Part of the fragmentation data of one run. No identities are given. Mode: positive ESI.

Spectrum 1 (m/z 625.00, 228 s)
84.960:9.0
174.055:7.2
279.095:7.6
295.117:7.6
347.168:9.1
348.168:7.4
437.236:100.0
438.240:18.8
451.216:29.1
493.301:19.2

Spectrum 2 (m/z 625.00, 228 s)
84.960:6.6
174.055:6.6
333.189:5.6
347.168:7.6
348.169:6.9
437.236:100.0
438.240:18.6
451.216:21.1
453.211:4.9
493.300:12.0

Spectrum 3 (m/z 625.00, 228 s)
84.960:4.6
174.055:5.9
333.190:6.3
347.168:5.7
348.168:6.2
437.236:100.0
438.240:18.8
451.216:15.1
453.211:5.2
493.300:6.8

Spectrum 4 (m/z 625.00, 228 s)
133.086:4.1
174.056:5.8
333.189:6.4
347.168:3.9
348.169:5.9
437.236:100.0
438.240:18.4
451.216:12.8
453.211:4.9
493.299:4.4

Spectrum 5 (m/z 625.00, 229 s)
84.960:3.3
133.087:4.1
174.055:5.7
333.189:5.2
348.168:5.3
437.236:100.0
438.240:18.6
451.215:11.0
453.211:4.9
493.300:3.8

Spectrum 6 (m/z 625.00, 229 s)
133.086:3.8
174.056:5.9
333.189:3.4
348.168:5.0
437.236:100.0
438.240:19.1
439.242:3.1
451.215:10.2
453.211:5.0
493.300:3.1

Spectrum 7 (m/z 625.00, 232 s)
87.079:5.9
133.087:4.1
159.032:5.8
174.055:14.6
348.168:13.5
437.236:100.0
437.448:3.6
438.240:18.8
451.216:8.7
453.211:5.2

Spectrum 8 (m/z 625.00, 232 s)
87.079:8.0
91.055:4.8
159.032:8.1
174.055:22.7
348.168:19.8
437.237:100.0
438.240:18.4
451.215:8.9
453.210:5.4
507.317:4.6

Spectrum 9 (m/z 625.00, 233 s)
87.080:11.8
91.055:11.6
159.032:11.6
174.055:32.5
348.168:28.9
437.236:100.0
438.240:18.0
451.215:9.6
507.316:10.7
619.416:9.1

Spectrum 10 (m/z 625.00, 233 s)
84.960:20.4
91.055:33.1
174.055:42.9
201.047:16.6
279.097:19.1
348.168:40.7
437.236:100.0
438.241:17.1
507.316:29.2
619.416:22.8

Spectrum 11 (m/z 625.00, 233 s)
84.960:52.6
91.055:100.0
174.055:60.5
201.047:36.5
347.169:32.5
348.169:57.5
437.235:93.2
507.316:81.0
521.258:37.4
619.417:71.8

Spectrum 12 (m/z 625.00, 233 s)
84.960:46.9
91.054:100.0
135.081:30.0
201.048:34.5
279.094:32.4
437.235:41.4
505.300:31.7
507.316:87.6
521.258:41.6
619.416:76.3

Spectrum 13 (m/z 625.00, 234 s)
84.960:48.6
91.054:97.9
135.081:44.6
192.103:39.9
279.096:36.1
298.105:36.3
505.300:39.2
507.316:100.0
521.257:55.5
619.415:82.4

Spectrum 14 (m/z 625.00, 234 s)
84.960:44.0
91.055:95.9
135.081:43.0
192.103:35.7
279.095:37.4
298.106:41.3
505.301:36.9
507.316:100.0
521.257:67.3
619.415:88.0

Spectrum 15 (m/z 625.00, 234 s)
84.960:42.8
91.054:83.9
135.081:36.3
192.103:30.3
201.047:27.1
279.096:28.9
298.106:34.9
507.315:100.0
521.258:67.5
619.416:82.5

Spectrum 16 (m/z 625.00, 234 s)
84.960:31.1
91.055:65.5
135.081:26.0
192.102:27.8
201.047:21.9
279.095:23.8
507.315:100.0
508.319:23.5
521.257:61.3
619.415:74.1

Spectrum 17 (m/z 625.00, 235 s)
84.960:22.2
91.055:46.3
192.102:20.3
201.048:15.1
279.094:16.0
507.316:100.0
508.319:24.3
521.257:45.0
619.416:56.7
620.419:15.9

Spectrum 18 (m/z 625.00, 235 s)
84.960:16.2
91.054:39.4
192.102:17.8
201.047:13.4
279.096:14.4
507.316:100.0
508.318:23.4
521.258:37.4
619.416:43.2
620.419:12.9

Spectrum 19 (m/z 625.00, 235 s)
84.960:12.8
91.055:44.8
192.102:17.6
201.048:10.6
395.216:13.3
507.316:100.0
508.319:24.4
521.257:38.8
619.416:45.3
620.420:11.8

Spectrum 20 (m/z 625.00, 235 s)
84.960:14.7
91.054:65.1
192.102:16.4
201.048:11.5
395.216:19.5
507.316:100.0
508.319:23.1
521.257:37.0
619.416:50.1
620.419:14.4

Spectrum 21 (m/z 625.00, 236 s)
84.960:17.3
91.054:88.0
165.070:15.4
192.102:15.8
395.216:33.4
507.316:100.0
508.319:22.5
521.258:41.6
619.417:69.1
620.419:20.6

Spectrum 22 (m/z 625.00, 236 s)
84.960:17.2
91.054:100.0
165.071:16.7
395.216:45.1
507.316:90.0
508.320:20.0
521.258:45.1
584.438:17.4
619.416:94.3
620.419:29.0

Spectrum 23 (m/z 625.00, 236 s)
84.960:14.9
91.055:78.2
165.071:13.4
395.215:41.8
507.317:70.5
508.320:16.4
521.258:44.0
584.440:15.6
619.417:100.0
620.419:32.3

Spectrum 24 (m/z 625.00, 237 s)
84.960:14.0
91.055:53.5
170.118:12.8
395.216:32.3
447.185:12.6
507.316:65.3
508.319:14.4
521.257:43.3
619.416:100.0
620.420:32.7

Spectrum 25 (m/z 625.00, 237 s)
84.960:14.7
91.055:40.7
109.101:13.9
170.118:20.2
395.216:28.6
507.316:72.5
508.319:18.1
521.258:56.3
619.416:100.0
620.418:31.9

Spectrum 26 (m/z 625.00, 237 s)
91.054:30.1
109.101:21.7
170.118:30.8
270.207:20.8
395.215:24.2
507.316:90.4
508.319:22.5
521.258:77.1
619.416:100.0
620.420:32.9

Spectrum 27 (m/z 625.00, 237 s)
109.101:18.7
170.118:27.8
270.206:18.4
333.190:18.7
395.215:19.5
507.316:100.0
508.318:24.3
521.258:76.2
619.416:86.0
620.418:26.3

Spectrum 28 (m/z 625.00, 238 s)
91.055:12.1
109.101:13.0
170.118:17.5
333.188:18.3
395.215:12.3
507.316:100.0
508.318:23.2
521.258:52.3
619.416:74.3
620.419:22.0

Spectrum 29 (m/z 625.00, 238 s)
84.960:10.2
170.117:9.0
333.189:19.1
347.168:11.3
395.216:12.0
507.316:100.0
508.319:23.7
521.258:34.7
619.416:69.4
620.419:21.9

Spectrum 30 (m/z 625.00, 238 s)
84.960:9.9
320.223:8.1
333.189:18.7
347.169:12.4
395.216:11.7
507.317:100.0
508.319:24.9
521.259:18.9
619.417:64.5
620.419:20.3

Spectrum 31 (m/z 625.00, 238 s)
84.960:8.9
279.096:7.5
333.189:16.8
347.168:13.1
395.215:13.7
507.316:100.0
508.319:25.9
521.258:9.6
619.416:57.6
620.419:17.7

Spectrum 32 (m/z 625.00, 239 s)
84.960:8.2
333.188:17.2
347.167:15.9
391.194:8.0
395.216:17.4
495.242:7.5
507.316:100.0
508.319:25.0
619.416:50.2
620.419:16.0

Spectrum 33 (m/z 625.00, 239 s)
333.188:20.4
347.168:20.1
391.194:9.9
395.215:17.1
481.262:17.6
495.241:11.4
507.315:100.0
508.318:24.5
619.415:46.0
620.419:14.3

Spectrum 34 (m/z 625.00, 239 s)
333.189:28.7
347.167:25.7
391.193:13.2
395.217:22.4
481.263:43.5
495.242:17.0
507.316:100.0
508.319:25.2
619.416:45.7
620.419:14.7

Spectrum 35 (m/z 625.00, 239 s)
333.189:42.5
347.168:27.2
391.194:17.0
395.216:26.1
481.262:93.3
482.267:18.8
495.242:24.8
507.316:100.0
508.319:24.6
619.416:48.2

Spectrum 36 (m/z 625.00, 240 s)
333.189:32.6
347.168:15.9
391.193:11.6
395.216:17.4
481.262:100.0
482.266:19.9
495.241:21.1
507.316:64.2
508.319:16.0
619.416:33.6

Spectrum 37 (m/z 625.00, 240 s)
333.189:22.2
347.168:9.5
395.215:10.3
481.263:100.0
482.266:18.9
495.242:15.3
507.316:50.0
508.319:12.5
619.416:24.7
620.419:7.8

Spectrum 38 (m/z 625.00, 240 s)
333.189:15.4
347.168:6.5
481.262:100.0
482.266:20.7
495.242:12.7
497.237:5.8
507.316:51.3
508.319:12.7
619.415:22.8
620.419:7.4

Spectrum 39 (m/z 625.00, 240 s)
333.189:9.4
347.168:5.8
481.262:100.0
482.266:19.8
495.242:10.3
497.236:5.5
507.316:50.4
508.319:12.6
619.416:22.2
620.419:7.0

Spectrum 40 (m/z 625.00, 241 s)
333.188:5.0
347.168:5.1
481.263:100.0
482.266:19.9
495.242:9.4
497.237:5.7
507.316:46.7
508.319:11.7
619.416:20.5
620.420:6.9

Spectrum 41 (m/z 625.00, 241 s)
133.086:4.3
347.168:5.2
481.262:100.0
482.266:19.9
495.242:8.5
497.237:6.1
507.315:39.6
508.318:9.5
619.416:20.7
620.418:6.8

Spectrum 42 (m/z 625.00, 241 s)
133.086:4.5
347.168:4.8
481.262:100.0
482.266:19.9
495.241:8.3
497.237:5.7
507.316:32.5
508.319:7.9
619.416:21.8
620.419:7.0

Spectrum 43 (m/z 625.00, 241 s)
133.087:4.7
347.168:5.3
481.263:100.0
482.267:20.1
495.243:7.6
497.237:5.7
507.316:27.4
508.320:6.6
619.416:23.6
620.420:7.8

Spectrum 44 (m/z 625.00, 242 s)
336.226:5.9
347.168:6.1
481.263:100.0
482.266:19.7
495.242:6.9
497.236:5.6
507.316:24.9
508.319:6.2
619.416:25.0
620.419:8.1

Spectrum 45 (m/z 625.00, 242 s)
336.227:6.2
347.168:5.4
481.262:100.0
482.266:19.8
495.242:6.6
497.237:5.6
507.316:21.8
508.319:5.2
619.416:22.6
620.419:7.4

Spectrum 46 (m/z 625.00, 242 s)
133.087:4.7
336.226:5.6
481.263:100.0
482.266:20.2
495.242:5.0
497.237:5.9
507.316:15.8
508.318:3.8
619.416:18.3
620.419:5.8

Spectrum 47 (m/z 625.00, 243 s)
133.086:4.3
336.226:4.3
481.263:100.0
481.484:3.8
482.266:21.3
495.242:4.2
497.236:6.1
507.316:9.6
619.416:14.1
620.419:4.5

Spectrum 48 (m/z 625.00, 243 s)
133.086:5.7
321.095:4.3
336.226:4.5
481.262:100.0
482.265:18.0
495.241:5.8
497.236:7.5
507.316:8.9
619.416:13.6
620.419:4.5

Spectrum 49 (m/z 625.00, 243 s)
133.087:5.0
321.096:3.6
336.227:3.9
481.263:100.0
482.267:17.8
495.242:6.4
497.237:6.8
507.316:7.6
619.416:10.2
620.419:3.2

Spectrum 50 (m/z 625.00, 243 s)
133.086:4.4
336.226:4.9
481.263:100.0
481.484:3.8
482.266:20.8
483.268:3.8
495.242:8.0
497.236:6.6
507.316:11.0
619.416:11.5

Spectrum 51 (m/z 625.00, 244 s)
133.086:4.7
336.226:7.6
481.262:100.0
482.266:20.0
495.242:9.6
497.237:6.4
507.315:19.3
508.319:4.6
619.416:15.2
620.419:4.8

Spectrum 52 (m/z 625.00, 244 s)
133.087:5.0
336.226:15.3
481.263:100.0
482.267:20.5
495.242:11.5
497.237:5.6
507.316:41.0
508.319:9.8
619.416:26.5
620.419:8.4

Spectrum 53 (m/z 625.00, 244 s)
84.960:8.1
91.054:7.7
336.226:33.6
481.262:100.0
482.266:20.1
495.241:12.5
507.316:80.2
508.319:20.2
619.416:55.4
620.419:17.5

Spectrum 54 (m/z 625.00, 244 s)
84.960:12.7
114.092:11.4
336.226:67.2
337.228:12.8
481.263:65.2
482.266:11.9
507.316:100.0
508.319:24.1
619.415:81.1
620.419:24.9

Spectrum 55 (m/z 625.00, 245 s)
84.960:9.3
91.054:9.2
114.091:11.1
174.092:8.3
336.226:100.0
337.228:17.1
507.315:26.4
565.282:12.3
619.415:50.2
620.418:15.8

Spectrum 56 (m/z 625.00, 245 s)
84.960:8.1
91.054:9.8
114.092:11.2
127.073:6.8
336.226:100.0
337.229:17.8
507.315:12.6
565.283:13.3
619.414:43.4
620.418:13.7

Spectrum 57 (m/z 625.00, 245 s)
84.960:8.9
91.054:12.3
114.092:10.8
118.065:7.7
127.073:9.1
336.226:100.0
337.229:16.3
565.284:18.3
619.415:42.2
620.417:13.1

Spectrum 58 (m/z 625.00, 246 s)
84.960:12.7
91.054:18.8
114.092:10.8
118.065:12.9
127.072:14.4
336.226:100.0
337.229:16.7
565.284:28.1
619.414:48.1
620.418:15.0

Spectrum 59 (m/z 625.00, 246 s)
84.960:18.8
91.054:33.2
118.065:21.3
127.073:31.5
336.226:100.0
337.229:15.9
565.283:49.4
606.385:16.2
619.414:74.3
620.417:21.6

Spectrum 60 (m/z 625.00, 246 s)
84.960:24.6
91.055:40.6
118.065:25.3
127.073:32.7
298.105:18.8
336.226:64.7
565.284:59.7
606.384:23.5
619.415:100.0
620.418:30.2

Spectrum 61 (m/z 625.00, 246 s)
84.960:15.2
91.055:24.7
127.073:20.7
298.107:16.7
336.226:19.9
475.326:20.4
565.283:42.6
606.384:19.3
619.416:100.0
620.419:33.9

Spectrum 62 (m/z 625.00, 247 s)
84.960:12.0
91.054:14.3
121.029:10.0
127.073:10.4
298.106:13.8
475.326:24.2
565.283:31.9
606.384:14.6
619.416:100.0
620.419:33.8

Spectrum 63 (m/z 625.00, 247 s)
84.960:9.6
91.055:9.8
279.094:8.6
298.106:12.5
391.195:10.9
475.326:30.0
565.283:28.7
606.385:11.1
619.416:100.0
620.419:32.4

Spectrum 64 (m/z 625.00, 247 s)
84.960:11.8
121.029:10.4
298.105:14.6
391.193:11.8
475.326:38.5
494.284:9.5
565.284:37.8
606.384:11.6
619.416:100.0
620.418:32.6

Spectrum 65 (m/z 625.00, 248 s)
84.960:14.5
121.029:12.7
298.105:17.4
475.326:59.0
476.329:13.5
565.284:62.0
566.287:13.4
606.384:15.4
619.416:100.0
620.418:33.6

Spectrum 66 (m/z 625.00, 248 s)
84.960:20.6
121.029:16.8
298.106:22.9
475.326:88.4
476.331:19.2
565.283:100.0
566.289:23.7
606.383:21.8
619.416:93.6
620.418:28.7

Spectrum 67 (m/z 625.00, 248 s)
84.960:18.0
277.106:20.1
279.096:17.2
298.105:22.1
475.326:95.9
476.329:20.4
565.284:100.0
566.288:23.4
606.384:24.6
619.415:48.6

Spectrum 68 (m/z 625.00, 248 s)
84.960:15.9
277.105:17.4
279.096:14.3
298.105:18.1
475.326:100.0
476.329:23.5
565.284:69.0
566.287:14.9
606.384:25.2
619.415:22.3

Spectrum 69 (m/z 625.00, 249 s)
84.960:11.0
115.054:10.0
135.081:10.1
277.105:14.3
298.105:14.1
461.274:10.4
475.326:100.0
476.329:22.9
565.284:32.4
606.384:19.2

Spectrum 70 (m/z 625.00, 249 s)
121.029:9.4
135.081:9.5
189.091:10.6
277.106:9.4
298.105:15.4
453.344:9.4
475.326:100.0
476.329:24.2
565.284:15.1
606.384:16.4

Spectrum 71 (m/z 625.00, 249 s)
84.960:9.0
115.054:9.3
121.029:12.7
135.081:11.1
189.091:12.8
298.105:22.5
453.344:9.1
475.326:100.0
476.329:24.9
606.385:15.6

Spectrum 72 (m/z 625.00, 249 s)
84.960:10.8
107.049:12.3
115.055:12.7
121.029:21.1
135.081:17.8
189.091:18.7
298.106:38.9
475.326:100.0
476.329:24.1
606.384:17.9

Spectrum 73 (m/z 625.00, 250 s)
107.050:16.3
115.054:18.3
121.029:34.7
135.081:23.4
189.091:25.6
298.105:70.2
475.326:100.0
476.328:23.0
525.289:22.4
606.384:20.2

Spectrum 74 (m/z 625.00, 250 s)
107.050:20.5
115.054:30.3
121.029:49.4
135.080:26.3
189.091:30.3
298.105:100.0
475.325:79.6
525.287:77.0
539.268:26.5
606.384:23.4

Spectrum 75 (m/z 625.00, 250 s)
115.055:19.6
121.029:24.7
135.081:12.9
189.091:12.3
298.105:47.5
475.326:26.3
525.288:100.0
526.292:19.9
539.268:23.3
606.385:11.9

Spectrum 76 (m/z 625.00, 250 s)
84.960:6.8
91.055:6.5
115.054:12.9
121.029:11.2
135.081:6.7
298.105:18.6
475.327:6.7
525.288:100.0
526.292:22.2
539.268:16.9

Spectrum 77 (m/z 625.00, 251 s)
84.960:15.0
91.055:7.3
115.054:7.6
121.029:6.1
133.087:6.5
298.107:8.1
525.290:100.0
526.293:21.1
539.270:12.2
541.265:6.4

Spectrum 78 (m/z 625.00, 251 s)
84.960:3.4
115.054:4.5
133.087:4.9
279.094:3.3
391.194:3.2
525.288:100.0
526.292:22.9
527.295:3.9
539.268:10.6
541.263:6.9

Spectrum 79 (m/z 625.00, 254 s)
133.086:5.0
135.081:3.5
377.215:8.8
391.194:6.4
525.288:100.0
526.292:22.0
527.294:4.1
539.267:10.8
541.262:6.9
620.400:7.6

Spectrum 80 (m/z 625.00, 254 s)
135.081:6.5
377.215:14.0
391.194:11.5
407.224:6.0
435.220:6.7
525.289:100.0
526.292:21.0
539.268:13.5
541.263:6.8
620.400:13.9

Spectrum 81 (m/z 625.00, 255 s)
135.081:15.8
377.215:26.5
391.194:27.7
407.226:11.7
421.240:13.2
435.219:13.7
525.288:100.0
526.291:21.6
539.267:16.2
620.399:30.5

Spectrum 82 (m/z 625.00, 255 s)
84.960:23.8
135.081:45.8
377.214:78.5
391.194:68.9
395.133:23.8
421.240:47.7
435.220:36.1
525.288:100.0
609.310:27.7
620.399:67.5

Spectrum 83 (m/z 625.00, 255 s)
84.960:21.4
135.081:58.5
149.024:33.8
377.215:100.0
391.194:66.6
421.240:52.6
435.220:33.1
525.288:36.9
609.309:35.6
620.399:69.2

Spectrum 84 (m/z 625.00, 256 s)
84.960:53.1
91.055:19.1
121.029:21.0
135.081:68.7
149.024:59.5
377.215:100.0
391.195:48.6
421.242:37.0
609.312:31.6
620.401:55.1

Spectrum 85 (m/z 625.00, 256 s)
121.029:24.1
135.081:71.0
149.023:74.9
204.980:28.5
365.121:48.5
377.215:100.0
391.193:45.2
421.241:25.5
609.309:42.4
620.399:76.9

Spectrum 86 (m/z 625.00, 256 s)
121.029:34.0
135.081:58.5
149.023:100.0
204.981:37.3
365.121:89.4
377.215:81.3
391.193:37.5
609.310:41.9
620.399:89.8
621.402:27.3

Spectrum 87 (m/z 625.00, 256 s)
121.028:24.5
135.081:28.9
149.023:75.5
204.981:29.1
365.120:100.0
377.214:40.9
391.194:23.6
609.309:29.6
620.399:71.2
621.402:22.7

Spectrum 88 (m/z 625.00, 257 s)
121.028:17.0
149.023:53.9
204.981:20.4
365.121:100.0
366.124:15.5
377.214:21.1
391.193:17.6
609.309:21.3
620.398:54.3
621.401:17.2

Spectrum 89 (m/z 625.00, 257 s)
121.029:14.0
149.023:39.9
204.981:15.4
365.121:100.0
366.124:15.6
377.215:16.4
391.194:15.2
609.309:17.2
620.400:46.6
621.403:14.5

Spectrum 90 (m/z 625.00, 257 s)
121.029:12.4
149.024:37.2
204.981:14.4
365.121:100.0
366.125:15.9
377.215:15.4
391.194:12.7
609.309:17.8
620.400:39.9
621.403:12.4

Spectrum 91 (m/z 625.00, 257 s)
121.029:12.7
149.024:37.6
204.981:14.4
365.121:100.0
366.124:17.1
377.214:15.6
391.194:9.5
609.309:19.7
620.399:34.1
621.403:11.0

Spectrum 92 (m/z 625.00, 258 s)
121.029:14.6
149.024:41.8
204.981:15.3
365.121:100.0
366.125:17.1
377.214:13.9
429.049:9.8
609.309:20.0
620.399:31.2
621.402:10.2

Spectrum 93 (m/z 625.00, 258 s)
121.029:14.1
149.023:43.4
204.981:16.1
365.121:100.0
366.125:15.9
377.215:10.2
429.049:10.1
609.309:16.6
620.399:31.2
621.402:10.3

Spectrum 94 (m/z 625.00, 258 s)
121.029:13.7
149.023:42.3
204.981:16.1
365.121:100.0
366.124:16.6
424.233:10.5
508.300:12.2
609.309:12.1
620.399:37.1
621.402:12.1

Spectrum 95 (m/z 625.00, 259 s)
112.112:7.3
121.029:10.9
149.024:32.6
204.981:12.3
365.121:100.0
366.125:16.3
424.233:11.4
508.300:11.0
620.400:44.3
621.403:14.0

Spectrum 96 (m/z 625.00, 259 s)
121.029:7.4
149.023:21.3
204.981:7.3
311.183:6.3
365.121:100.0
366.125:17.0
424.233:8.5
508.299:9.4
620.399:46.8
621.403:14.5

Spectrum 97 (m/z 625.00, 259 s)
149.023:10.9
285.130:5.5
311.183:5.9
365.121:100.0
366.124:16.0
424.234:4.7
508.300:5.7
618.383:5.8
620.399:36.9
621.403:12.0

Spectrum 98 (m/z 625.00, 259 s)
149.024:4.5
279.116:3.5
285.131:4.2
311.182:3.9
365.121:100.0
365.314:3.3
366.124:16.7
618.383:4.4
620.399:23.8
621.402:7.5

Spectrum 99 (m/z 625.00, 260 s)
149.024:2.6
277.069:2.6
365.121:100.0
365.314:3.6
366.125:17.5
475.327:2.6
569.314:3.9
618.385:2.5
620.400:16.6
621.403:5.0

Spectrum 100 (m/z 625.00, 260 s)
129.054:2.4
277.069:2.8
279.120:2.6
365.121:100.0
365.314:3.9
366.125:18.7
367.127:2.7
569.314:9.1
620.399:13.8
621.402:4.4

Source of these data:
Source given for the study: cover crops
Material: root exudate
Method: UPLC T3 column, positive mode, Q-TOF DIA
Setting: hydroponic
Project: CoverCrop RootExudates LCMS/MS DIA
Accession: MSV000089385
